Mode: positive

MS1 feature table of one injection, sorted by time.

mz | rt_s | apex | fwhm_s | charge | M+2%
681.218 | 333 | 2.5e1 | 4 | - | -
102.015 | 333 | 1.5e1 | 3 | - | -
644.296 | 333 | 1.4e1 | 3 | - | -
285.170 | 333 | 4.3e1 | 6 | - | -
716.177 | 334 | 3.1e1 | 3 | - | -
835.262 | 334 | 6.1e1 | 4 | - | -
130.969 | 334 | 4.3e1 | 3 | - | -
317.248 | 334 | 2.9e1 | 4 | - | -
234.992 | 337 | 1.4e1 | 3 | - | -
141.959 | 339 | 4.8e1 | 25 | - | -
600.297 | 339 | 2.9e1 | 2 | - | -
331.071 | 340 | 1.5e1 | 2 | - | -
110.017 | 340 | 1.5e1 | 16 | - | -
767.290 | 340 | 1.6e1 | 5 | - | -
815.204 | 341 | 1.6e1 | 3 | - | -
177.053 | 341 | 1.5e1 | 7 | - | -
741.200 | 342 | 5.5e1 | 3 | - | -
739.184 | 342 | 4.1e1 | 3 | - | -
859.205 | 343 | 2.8e1 | 3 | - | -
285.165 | 343 | 2.4e1 | 3 | - | -
788.118 | 344 | 1.8e1 | 4 | - | -
494.125 | 344 | 1.4e1 | 3 | - | -
285.170 | 346 | 3.3e1 | 3 | - | -
412.044 | 348 | 7.0e1 | 3 | - | -
111.982 | 348 | 1.7e1 | 4 | - | -
413.035 | 348 | 2.8e1 | 4 | - | -
330.075 | 348 | 2.5e1 | 4 | - | -
110.020 | 348 | 1.5e1 | 10 | - | -
1209.605 | 349 | 7.0e1 | 5 | - | -
659.156 | 349 | 2.6e1 | 3 | - | -
666.206 | 349 | 1.5e1 | 3 | - | -
158.003 | 349 | 2.5e1 | 6 | - | -
115.965 | 349 | 1.3e1 | 13 | - | -
219.100 | 351 | 5.8e1 | 4 | - | -
759.208 | 351 | 3.4e1 | 3 | - | -
754.239 | 351 | 2.8e1 | 4 | - | -
407.176 | 351 | 1.9e1 | 3 | - | -
128.953 | 351 | 4.8e1 | 49 | - | -
1577.120 | 352 | 2.0e1 | 5 | - | -
210.023 | 352 | 2.8e1 | 3 | - | -
226.063 | 352 | 2.6e1 | 3 | - | -
100.508 | 353 | 1.4e1 | 5 | - | -
233.984 | 355 | 2.7e1 | 5 | - | -
924.935 | 355 | 1.5e1 | 4 | - | -
139.040 | 355 | 7.3e1 | 3 | - | -
121.027 | 355 | 3.6e1 | 4 | - | -
831.225 | 355 | 2.9e1 | 5 | - | -
1279.118 | 356 | 5.9e1 | 3 | - | -
689.204 | 356 | 5.1e1 | 3 | - | -
341.135 | 357 | 3.9e1 | 4 | - | -
935.344 | 357 | 1.9e1 | 5 | - | -
111.982 | 358 | 2.0e1 | 4 | - | -
687.188 | 358 | 3.8e1 | 4 | - | -
1485.718 | 359 | 2.0e1 | 5 | - | -
1209.728 | 359 | 1.7e1 | 3 | - | -
1494.498 | 361 | 1.5e1 | 3 | - | -
128.951 | 363 | 5.5e1 | 24 | - | -
112.958 | 363 | 2.0e1 | 4 | - | -
110.018 | 363 | 1.9e1 | 7 | - | -
631.158 | 364 | 6.3e1 | 3 | - | -
469.109 | 364 | 6.2e1 | 4 | - | -
111.982 | 364 | 2.0e1 | 6 | - | -
353.086 | 364 | 3.6e1 | 3 | - | -
982.942 | 364 | 1.9e1 | 4 | - | -
115.966 | 365 | 1.8e1 | 4 | - | -
775.200 | 365 | 2.8e1 | 5 | - | -
827.242 | 365 | 1.8e1 | 3 | - | -
145.929 | 365 | 1.3e1 | 3 | - | -
331.076 | 366 | 4.8e1 | 5 | - | -
761.191 | 366 | 2.7e1 | 5 | - | -
671.194 | 367 | 5.0e1 | 5 | - | -
671.186 | 367 | 4.9e1 | 4 | - | -
141.959 | 367 | 4.6e1 | 14 | - | -
113.965 | 368 | 6.3e1 | 70 | - | -
509.132 | 368 | 1.7e1 | 4 | - | -
1123.266 | 368 | 3.0e1 | 4 | - | -
158.003 | 368 | 2.9e1 | 15 | - | -
630.109 | 368 | 1.8e1 | 3 | - | -
807.229 | 368 | 1.4e1 | 5 | - | -
629.120 | 369 | 4.7e1 | 4 | - | -
115.963 | 370 | 2.1e1 | 5 | - | -
186.955 | 372 | 3.8e1 | 12 | - | -
477.137 | 372 | 1.6e1 | 4 | - | -
110.016 | 373 | 1.8e1 | 7 | - | -
102.018 | 374 | 1.5e1 | 3 | - | -
643.155 | 374 | 3.3e1 | 3 | - | -
111.982 | 374 | 3.0e1 | 6 | - | -
113.963 | 375 | 5.1e1 | 8 | - | -
227.027 | 375 | 2.1e1 | 3 | - | -
112.957 | 375 | 1.4e1 | 6 | - | -
316.161 | 376 | 3.3e1 | 3 | - | -
158.005 | 377 | 2.7e1 | 6 | - | -
690.212 | 377 | 4.8e1 | 6 | - | -
186.958 | 378 | 3.8e1 | 11 | - | -
430.133 | 379 | 5.7e1 | 5 | - | -
287.054 | 379 | 4.7e1 | 3 | - | -
209.155 | 379 | 3.1e1 | 2 | - | -
430.122 | 380 | 6.5e1 | 4 | - | -
714.280 | 380 | 5.4e1 | 3 | - | -
179.142 | 380 | 3.3e1 | 4 | - | -
161.129 | 380 | 2.1e1 | 4 | - | -
612.178 | 381 | 2.0e1 | 4 | - | -
139.988 | 381 | 1.4e1 | 4 | - | -
171.996 | 381 | 1.4e1 | 4 | - | -
169.979 | 382 | 1.7e1 | 8 | - | -
457.108 | 383 | 4.6e1 | 2 | - | -
810.271 | 384 | 7.0e1 | 4 | 1 | -
817.196 | 384 | 6.6e1 | 4 | - | -
775.200 | 384 | 1.6e1 | 6 | - | -
547.280 | 385 | 7.3e1 | 4 | - | -
556.152 | 385 | 7.3e1 | 3 | - | -
778.215 | 385 | 5.9e1 | 4 | - | -
141.960 | 385 | 5.2e1 | 20 | - | -
1579.444 | 385 | 4.5e1 | 3 | - | -
832.147 | 385 | 3.1e1 | 4 | - | -
1539.413 | 385 | 2.9e1 | 3 | - | -
417.076 | 385 | 2.7e1 | 3 | - | -
745.186 | 385 | 2.0e1 | 3 | - | -
281.226 | 385 | 4.2e1 | 4 | - | -
779.236 | 385 | 3.8e1 | 4 | 1 | -
255.208 | 385 | 3.7e1 | 4 | - | -
177.055 | 386 | 5.0e1 | 4 | - | -
102.016 | 386 | 1.8e1 | 3 | - | -
113.963 | 387 | 5.2e1 | 3 | - | -
145.933 | 387 | 1.5e1 | 4 | - | -
195.134 | 388 | 1.8e1 | 3 | - | -
171.994 | 388 | 1.4e1 | 6 | - | -
112.016 | 389 | 2.9e1 | 5 | - | -
166.092 | 390 | 1.8e1 | 3 | - | -
154.990 | 391 | 1.6e1 | 9 | - | -
128.952 | 392 | 5.5e1 | 20 | - | -
158.003 | 393 | 3.1e1 | 11 | - | -
100.510 | 393 | 1.7e1 | 7 | - | -
1463.864 | 393 | 1.5e1 | 5 | - | -
549.300 | 397 | 7.0e1 | 5 | - | -
315.233 | 398 | 4.4e1 | 3 | - | -
567.313 | 398 | 3.9e1 | 5 | - | -
800.280 | 398 | 3.4e1 | 5 | - | -
186.957 | 398 | 2.8e1 | 6 | - | -
513.295 | 398 | 1.9e1 | 5 | - | -
112.956 | 398 | 1.6e1 | 7 | - | -
113.967 | 399 | 6.3e1 | 4 | - | -
115.967 | 399 | 1.6e1 | 19 | - | -
301.249 | 400 | 1.4e1 | 5 | - | -
115.963 | 402 | 2.3e1 | 8 | - | -
130.967 | 402 | 7.2e1 | 53 | - | -
141.960 | 402 | 4.9e1 | 10 | - | -
112.016 | 402 | 3.3e1 | 11 | - | -
110.017 | 402 | 2.1e1 | 14 | - | -
113.964 | 403 | 7.5e1 | 33 | - | -
154.992 | 403 | 2.0e1 | 3 | - | -
154.996 | 406 | 1.9e1 | 3 | - | -
102.012 | 406 | 1.5e1 | 15 | - | -
169.975 | 407 | 2.2e1 | 7 | - | -
285.171 | 408 | 4.6e1 | 3 | - | -
356.090 | 408 | 1.3e1 | 4 | - | -
115.964 | 408 | 1.6e1 | 3 | - | -
112.961 | 409 | 2.0e1 | 2 | - | -
114.968 | 411 | 1.9e1 | 5 | - | -
154.996 | 414 | 1.9e1 | 6 | - | -
599.165 | 415 | 3.3e1 | 3 | - | -
111.983 | 417 | 2.0e1 | 12 | - | -
115.969 | 418 | 1.8e1 | 8 | - | -
102.015 | 418 | 1.4e1 | 13 | - | -
110.017 | 419 | 1.8e1 | 4 | - | -
128.953 | 419 | 6.2e1 | 31 | - | -
111.981 | 420 | 2.4e1 | 7 | - | -
115.962 | 420 | 2.1e1 | 9 | - | -
491.124 | 420 | 2.0e1 | 6 | - | -
557.164 | 421 | 5.6e1 | 4 | 1 | -
111.018 | 421 | 7.5e1 | 78 | - | -
557.152 | 421 | 6.8e1 | 5 | - | -
158.004 | 421 | 3.0e1 | 24 | - | -
631.140 | 421 | 2.2e1 | 5 | - | -
329.066 | 421 | 1.6e1 | 4 | - | -
112.016 | 422 | 3.1e1 | 25 | - | -
130.967 | 423 | 6.5e1 | 25 | - | -
113.966 | 423 | 5.7e1 | 5 | - | -
112.012 | 423 | 3.2e1 | 7 | - | -
100.507 | 423 | 1.7e1 | 23 | - | -
130.004 | 424 | 1.3e1 | 3 | - | -
111.020 | 425 | 6.3e1 | 10 | - | -
839.233 | 425 | 1.6e1 | 6 | - | -
111.985 | 425 | 2.1e1 | 6 | - | -
186.959 | 427 | 3.2e1 | 5 | - | -
115.966 | 427 | 1.7e1 | 8 | - | -
603.425 | 429 | 7.5e1 | 4 | - | -
621.434 | 429 | 6.4e1 | 4 | - | -
196.140 | 429 | 5.7e1 | 6 | - | -
346.258 | 429 | 5.5e1 | 4 | - | -
706.370 | 429 | 3.9e1 | 4 | - | -
107.085 | 429 | 2.2e1 | 5 | - | -
177.126 | 430 | 7.3e1 | 5 | - | -
487.339 | 430 | 7.3e1 | 5 | 1 | -
708.372 | 430 | 7.1e1 | 3 | 1 | -
360.274 | 430 | 6.9e1 | 6 | - | -
311.219 | 430 | 5.9e1 | 4 | - | -
585.407 | 430 | 5.0e1 | 4 | - | -
594.286 | 430 | 4.3e1 | 5 | - | -
382.153 | 430 | 2.1e1 | 5 | - | -
347.267 | 430 | 1.4e1 | 4 | - | -
213.148 | 430 | 7.2e1 | 4 | - | -
1091.489 | 430 | 5.4e1 | 4 | - | -
265.220 | 430 | 2.7e1 | 4 | - | -
775.263 | 430 | 2.3e1 | 3 | - | -
235.168 | 431 | 7.2e1 | 5 | - | -
267.070 | 431 | 5.6e1 | 5 | - | -
387.141 | 431 | 4.2e1 | 4 | 1 | -
695.391 | 431 | 3.9e1 | 5 | - | -
171.103 | 431 | 2.3e1 | 5 | - | -
764.277 | 431 | 1.7e1 | 4 | - | -
121.105 | 431 | 1.7e1 | 4 | - | -
557.156 | 432 | 6.5e1 | 6 | 1 | -
598.301 | 433 | 1.9e1 | 4 | - | -
130.965 | 433 | 5.2e1 | 6 | - | -
158.005 | 434 | 2.3e1 | 3 | - | -
112.014 | 434 | 3.6e1 | 5 | - | -
115.969 | 434 | 1.5e1 | 5 | - | -
297.222 | 435 | 4.2e1 | 6 | - | -
661.274 | 435 | 3.4e1 | 4 | 1 | -
111.981 | 436 | 2.4e1 | 3 | - | -
112.955 | 436 | 1.6e1 | 6 | - | -
141.957 | 437 | 4.7e1 | 6 | - | -
110.019 | 437 | 2.1e1 | 7 | - | -
102.013 | 437 | 1.6e1 | 7 | - | -
130.968 | 438 | 5.8e1 | 8 | - | -
159.966 | 438 | 1.6e1 | 5 | - | -
549.130 | 438 | 1.4e1 | 4 | - | -
111.985 | 439 | 2.0e1 | 6 | - | -
115.964 | 439 | 1.9e1 | 7 | - | -
135.081 | 439 | 1.6e1 | 2 | - | -
186.956 | 441 | 4.2e1 | 2 | - | -
110.017 | 442 | 2.7e1 | 13 | - | -
141.964 | 444 | 6.4e1 | 5 | 1 | -
432.113 | 445 | 1.7e1 | 4 | - | -
186.960 | 446 | 4.9e1 | 12 | - | -
401.175 | 446 | 1.9e1 | 4 | - | -
182.981 | 447 | 2.0e1 | 7 | - | -
111.981 | 447 | 2.0e1 | 5 | - | -
102.013 | 450 | 1.4e1 | 7 | - | -
110.020 | 451 | 1.9e1 | 5 | - | -
283.065 | 452 | 4.3e1 | 3 | - | -
123.120 | 452 | 1.7e1 | 5 | - | -
323.080 | 452 | 6.1e1 | 6 | - | -
211.137 | 452 | 3.7e1 | 5 | - | -
171.994 | 452 | 2.1e1 | 9 | - | -
555.145 | 453 | 2.0e1 | 4 | - | -
817.320 | 455 | 2.3e1 | 4 | - | -
125.091 | 455 | 1.4e1 | 3 | - | -
362.290 | 455 | 6.4e1 | 7 | - | -
723.386 | 455 | 4.1e1 | 5 | - | -
722.381 | 455 | 2.9e1 | 5 | - | -
121.101 | 455 | 2.1e1 | 5 | - | -
369.204 | 456 | 7.5e1 | 5 | - | -
713.399 | 456 | 7.3e1 | 6 | - | -
1097.547 | 456 | 7.2e1 | 2 | 1 | 53
135.118 | 456 | 7.2e1 | 6 | - | -
1100.537 | 456 | 4.9e1 | 4 | 1 | -
389.161 | 456 | 4.5e1 | 5 | - | -
1045.628 | 456 | 4.2e1 | 5 | - | -
161.131 | 456 | 2.3e1 | 3 | - | -
388.173 | 456 | 2.2e1 | 4 | - | -
111.081 | 456 | 2.2e1 | 4 | - | -
625.462 | 456 | 7.1e1 | 5 | 1 | -
348.272 | 456 | 7.0e1 | 5 | - | -
133.102 | 456 | 5.9e1 | 6 | - | -
699.426 | 456 | 4.3e1 | 6 | - | -
259.203 | 456 | 4.1e1 | 6 | - | -
661.473 | 456 | 2.8e1 | 4 | - | -
107.085 | 456 | 2.3e1 | 8 | - | -
697.390 | 456 | 2.0e1 | 6 | - | -
153.095 | 456 | 1.5e1 | 4 | - | -
167.142 | 457 | 5.2e1 | 6 | - | -
171.101 | 457 | 4.8e1 | 5 | - | -
597.303 | 457 | 2.4e1 | 4 | - | -
117.069 | 457 | 2.2e1 | 3 | - | -
817.309 | 457 | 1.7e1 | 3 | - | -
109.107 | 457 | 1.5e1 | 5 | - | -
363.293 | 457 | 1.5e1 | 4 | - | -
590.443 | 457 | 1.4e1 | 3 | - | -
376.300 | 457 | 6.7e1 | 5 | - | -
481.312 | 457 | 4.9e1 | 6 | - | -
125.095 | 457 | 2.5e1 | 2 | - | -
852.559 | 457 | 1.8e1 | 4 | - | -
426.172 | 458 | 3.9e1 | 6 | - | -
308.094 | 458 | 3.3e1 | 5 | - | -
851.554 | 458 | 1.9e1 | 5 | - | -
154.993 | 460 | 1.5e1 | 6 | - | -
599.316 | 460 | 4.2e1 | 4 | - | -
497.214 | 460 | 1.7e1 | 3 | - | -
598.312 | 461 | 5.4e1 | 5 | - | -
309.092 | 462 | 1.6e1 | 4 | - | -
130.009 | 462 | 1.5e1 | 8 | - | -
485.241 | 463 | 7.8e1 | 5 | - | -
273.079 | 463 | 4.6e1 | 4 | - | -
487.242 | 463 | 3.6e1 | 4 | - | -
452.222 | 463 | 3.2e1 | 4 | - | -
105.070 | 463 | 2.9e1 | 4 | - | -
237.146 | 463 | 2.8e1 | 6 | - | -
467.260 | 463 | 1.7e1 | 3 | - | -
277.092 | 463 | 1.7e1 | 5 | - | -
453.275 | 463 | 7.2e1 | 5 | - | -
137.130 | 463 | 4.4e1 | 3 | - | -
749.300 | 463 | 3.9e1 | 4 | - | -
119.084 | 463 | 3.7e1 | 7 | - | -
215.163 | 463 | 1.7e1 | 6 | - | -
123.080 | 463 | 1.6e1 | 4 | - | -
102.014 | 465 | 1.8e1 | 6 | - | -
115.965 | 466 | 2.2e1 | 20 | - | -
159.965 | 466 | 1.6e1 | 3 | - | -
154.988 | 467 | 1.6e1 | 7 | - | -
141.960 | 468 | 4.9e1 | 12 | - | -
275.202 | 470 | 1.8e1 | 4 | - | -
112.958 | 470 | 1.6e1 | 6 | - | -
113.965 | 471 | 7.3e1 | 38 | - | -
141.956 | 472 | 4.1e1 | 4 | - | -
139.983 | 472 | 1.6e1 | 4 | - | -
111.521 | 472 | 1.4e1 | 6 | - | -
114.970 | 472 | 1.4e1 | 5 | - | -
130.967 | 473 | 6.4e1 | 26 | - | -
112.015 | 473 | 4.0e1 | 17 | - | -
110.019 | 473 | 2.8e1 | 13 | - | -
617.222 | 474 | 1.4e1 | 4 | - | -
641.233 | 475 | 2.5e1 | 4 | - | -
680.259 | 475 | 3.0e1 | 7 | - | -
684.257 | 475 | 2.0e1 | 4 | - | -
602.354 | 476 | 5.0e1 | 7 | - | -
608.306 | 476 | 3.3e1 | 2 | - | -
505.274 | 476 | 4.4e1 | 4 | - | -
616.367 | 476 | 1.5e1 | 4 | - | -
487.277 | 477 | 3.3e1 | 4 | - | -
114.973 | 477 | 1.6e1 | 4 | - | -
257.228 | 477 | 7.9e1 | 7 | - | -
283.242 | 477 | 6.9e1 | 6 | - | -
513.277 | 477 | 5.1e1 | 5 | - | -
609.292 | 477 | 2.5e1 | 5 | - | -
159.962 | 477 | 1.9e1 | 4 | - | -
231.050 | 477 | 1.4e1 | 4 | - | -
514.288 | 478 | 1.8e1 | 6 | - | -
249.063 | 478 | 1.5e1 | 6 | - | -
607.303 | 478 | 7.5e1 | 7 | 1 | -
186.955 | 478 | 4.5e1 | 9 | - | -
111.520 | 478 | 1.6e1 | 3 | - | -
485.292 | 479 | 3.1e1 | 5 | - | -
529.275 | 479 | 2.5e1 | 5 | - | -
623.272 | 479 | 1.5e1 | 3 | - | -
547.285 | 479 | 4.4e1 | 5 | - | -
485.279 | 479 | 3.4e1 | 4 | - | -
299.239 | 480 | 5.0e1 | 3 | - | -
636.221 | 480 | 4.3e1 | 4 | - | -
186.959 | 482 | 4.1e1 | 5 | - | -
1461.827 | 482 | 1.7e1 | 7 | - | -
112.956 | 483 | 1.6e1 | 5 | - | -
158.005 | 484 | 2.9e1 | 18 | - | -
241.888 | 484 | 1.5e1 | 4 | - | -
141.960 | 485 | 5.1e1 | 20 | - | -
301.260 | 486 | 3.0e1 | 5 | - | -
186.953 | 486 | 4.1e1 | 4 | - | -
155.001 | 487 | 1.4e1 | 5 | - | -
128.952 | 488 | 5.4e1 | 13 | - | -
186.957 | 489 | 3.8e1 | 4 | - | -
112.016 | 489 | 3.7e1 | 14 | - | -
158.008 | 489 | 3.1e1 | 4 | - | -
149.025 | 490 | 3.1e1 | 5 | - | -
115.964 | 490 | 2.4e1 | 28 | - | -
110.018 | 491 | 3.0e1 | 29 | - | -
111.984 | 491 | 2.4e1 | 17 | - | -
128.953 | 491 | 4.6e1 | 8 | - | -
112.014 | 492 | 3.9e1 | 5 | - | -
141.958 | 494 | 5.0e1 | 5 | - | -
186.955 | 494 | 4.6e1 | 3 | - | -
145.930 | 495 | 1.5e1 | 9 | - | -
130.967 | 495 | 6.5e1 | 52 | - | -
139.981 | 495 | 1.4e1 | 4 | - | -
228.194 | 496 | 5.2e1 | 4 | - | -
113.963 | 498 | 6.0e1 | 7 | - | -
130.005 | 498 | 2.0e1 | 6 | - | -
228.198 | 499 | 5.9e1 | 8 | - | -
111.983 | 499 | 2.3e1 | 6 | - | -
241.881 | 499 | 1.5e1 | 3 | - | -
186.957 | 500 | 4.7e1 | 11 | - | -
139.992 | 500 | 2.5e1 | 3 | - | -
128.951 | 501 | 6.4e1 | 10 | - | -
141.961 | 501 | 5.5e1 | 6 | - | -
112.014 | 501 | 4.0e1 | 6 | - | -
139.987 | 503 | 1.8e1 | 4 | - | -
158.002 | 503 | 3.0e1 | 4 | - | -
100.509 | 503 | 2.3e1 | 13 | - | -
143.963 | 504 | 1.4e1 | 14 | - | -
145.931 | 504 | 1.6e1 | 4 | - | -
169.978 | 505 | 1.9e1 | 5 | - | -
113.965 | 505 | 6.4e1 | 14 | - | -
186.955 | 508 | 4.2e1 | 4 | - | -
111.983 | 508 | 2.5e1 | 5 | - | -
111.518 | 509 | 1.5e1 | 16 | - | -
115.966 | 510 | 1.9e1 | 6 | - | -
112.960 | 510 | 1.5e1 | 5 | - | -
128.950 | 514 | 5.9e1 | 5 | - | -
111.986 | 514 | 2.2e1 | 4 | - | -
128.953 | 514 | 5.9e1 | 32 | - | -
